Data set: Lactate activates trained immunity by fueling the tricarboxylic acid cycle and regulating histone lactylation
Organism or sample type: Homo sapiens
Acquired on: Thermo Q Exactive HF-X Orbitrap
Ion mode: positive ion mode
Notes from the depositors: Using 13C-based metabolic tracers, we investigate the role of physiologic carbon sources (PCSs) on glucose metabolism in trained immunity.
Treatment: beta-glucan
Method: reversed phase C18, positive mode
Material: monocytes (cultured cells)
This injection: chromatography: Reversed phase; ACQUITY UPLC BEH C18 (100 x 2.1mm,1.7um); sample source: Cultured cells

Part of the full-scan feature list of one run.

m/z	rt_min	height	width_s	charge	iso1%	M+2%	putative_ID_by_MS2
282.919	12.82	1.3e6	6	-	-	-
262.916	12.82	1.2e6	9	-	-	-
262.877	12.82	1.2e6	6	-	-	-
276.893	12.82	1.0e6	6	-	-	-
394.808	12.82	9.7e5	6	-	-	-
282.883	12.82	9.3e5	9	-	-	-
187.005	12.82	8.7e5	8	-	-	-
208.011	12.82	8.3e5	13	-	-	-
160.964	12.82	8.1e5	9	-	-	-
362.839	12.82	7.8e5	6	-	-	-
182.985	12.82	7.7e5	8	-	-	-
268.904	12.82	7.4e5	8	-	-	-
273.909	12.82	6.9e5	6	-	-	-
382.203	12.82	6.7e5	8	-	-	-
164.001	12.82	5.9e5	8	-	-	-
247.863	12.82	5.4e5	6	-	-	-
263.901	12.82	5.2e5	8	-	-	-
172.990	12.82	5.2e5	8	-	-	-
279.159	12.82	5.0e5	27	-	-	-
218.867	12.82	4.9e5	6	-	-	-
178.964	12.82	4.8e5	13	-	-	-
291.920	12.82	4.5e5	6	-	-	-
234.883	12.82	4.5e5	6	-	-	-
228.895	12.82	3.9e5	8	-	-	-
363.837	12.82	3.8e5	6	-	-	-
210.007	12.82	3.5e5	13	-	-	-
280.263	12.82	3.5e5	28	-	-	-	C18H34NO+
164.984	12.84	8.8e6	8	1	3	31
173.985	12.84	8.0e6	8	1	4	45
159.982	12.84	6.4e6	6	1	3	-
276.946	12.84	5.9e6	6	1	3	7
215.024	12.84	3.5e6	8	-	-	-
173.962	12.84	3.5e6	8	1	3	3
182.902	12.84	3.3e6	8	-	-	-
205.988	12.84	2.8e6	8	1	5	3
290.925	12.84	2.2e6	8	1	13	15
176.022	12.84	1.5e6	6	-	-	-
322.951	12.84	1.5e6	8	1	12	-
177.981	12.84	1.5e6	6	1	4	17
308.936	12.84	1.4e6	10	1	11	-
294.956	12.84	1.2e6	10	-	-	-
184.986	12.84	1.2e6	8	-	-	-
192.979	12.84	1.1e6	9	-	-	-
272.951	12.84	1.1e6	6	-	-	-
168.980	12.84	1.1e6	6	1	10	13
191.972	12.84	1.0e6	29	1	6	3
222.027	12.84	8.4e5	4	-	-	-
168.982	12.84	7.2e5	8	-	-	-
277.946	12.84	7.1e5	6	-	-	-
274.951	12.84	6.7e5	6	-	-	-
366.834	12.84	6.6e5	6	-	-	-
160.982	12.84	6.6e5	6	-	-	-
256.263	12.84	5.5e5	27	-	-	-
163.988	12.84	5.4e5	15	-	-	-
310.914	12.84	5.2e5	8	-	-	-
160.990	12.84	5.2e5	6	-	-	-
266.910	12.84	5.0e5	11	-	-	-
162.989	12.84	4.9e5	8	-	-	-
295.927	12.84	4.9e5	12	-	-	-
186.981	12.84	4.8e5	8	-	-	-
181.903	12.84	4.7e5	8	-	-	-
171.990	12.84	4.7e5	8	-	-	-
216.024	12.84	4.2e5	8	-	-	-
194.118	12.84	4.2e5	13	-	-	-
258.936	12.84	4.2e5	4	-	-	-
304.941	12.84	4.2e5	11	1	18	36
308.972	12.84	4.2e5	6	-	-	-
180.902	12.84	4.0e5	8	-	-	-
192.008	12.84	4.0e5	6	-	-	-
277.917	12.84	3.9e5	8	-	-	-
290.962	12.84	3.8e5	6	-	-	-
174.962	12.84	3.7e5	9	-	-	-
284.920	12.84	3.6e5	8	-	-	-
291.932	12.84	3.4e5	8	-	-	-
281.912	12.92	1.1e6	16	-	-	-
163.977	13.02	4.2e6	21	1	4	1
181.987	13.02	8.9e5	22	1	4	1
172.977	13.38	2.2e6	21	-	-	-
172.977	13.71	2.6e6	28	-	-	-
158.961	13.74	5.5e5	20	-	-	-
172.977	14.02	2.7e6	13	-	-	-
190.987	14.02	4.2e5	47	-	-	-
172.977	14.60	2.2e6	5	-	-	-
172.977	14.79	2.2e6	10	-	-	-
